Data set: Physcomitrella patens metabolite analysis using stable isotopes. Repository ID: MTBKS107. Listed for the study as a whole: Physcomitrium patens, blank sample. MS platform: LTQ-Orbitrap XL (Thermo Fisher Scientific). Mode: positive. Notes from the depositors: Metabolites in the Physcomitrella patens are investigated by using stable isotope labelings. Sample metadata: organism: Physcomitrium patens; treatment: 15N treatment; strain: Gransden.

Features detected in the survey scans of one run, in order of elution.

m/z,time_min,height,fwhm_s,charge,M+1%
188.657,17.52,2.6e5,6,-,-
190.651,17.52,2.6e5,8,-,-
188.641,17.52,2.4e5,12,-,-
175.088,17.52,1.9e5,6,-,-
314.213,17.52,1.8e5,9,-,-
467.228,17.52,1.7e5,7,-,-
289.219,17.52,1.6e5,9,-,-
315.220,17.52,1.6e5,7,-,-
472.678,17.52,1.5e5,6,-,-
235.180,17.54,9.1e5,9,-,-
525.270,17.54,4.2e5,6,-,-
292.188,17.54,3.8e5,7,2,50
188.653,17.54,3.1e5,12,-,-
188.634,17.54,2.8e5,12,-,-
198.244,17.54,2.7e5,9,-,-
188.627,17.54,2.5e5,12,-,-
188.623,17.54,2.5e5,12,-,-
469.223,17.54,2.4e5,7,-,-
188.619,17.54,2.3e5,12,-,-
188.630,17.54,2.3e5,13,-,-
314.223,17.54,2.0e5,10,-,-
273.173,17.54,2.0e5,10,-,-
578.660,17.54,2.0e5,7,-,-
188.615,17.54,1.9e5,15,-,-
613.260,17.54,1.9e5,12,-,-
290.194,17.54,1.9e5,10,-,-
261.145,17.54,1.8e5,9,-,-
188.655,17.54,1.8e5,12,-,-
643.271,17.54,1.7e5,9,-,-
578.611,17.54,1.7e5,7,-,-
578.644,17.54,1.6e5,7,-,-
188.600,17.54,1.4e5,15,-,-
291.191,17.57,3.9e5,7,2,55
513.223,17.57,3.6e5,9,1,27
146.060,17.57,3.4e5,9,-,-
511.229,17.57,3.1e5,9,1,36
147.057,17.57,2.8e5,9,-,-
520.184,17.57,2.6e5,9,-,-
188.637,17.57,2.5e5,7,-,-
317.205,17.57,2.5e5,10,-,-
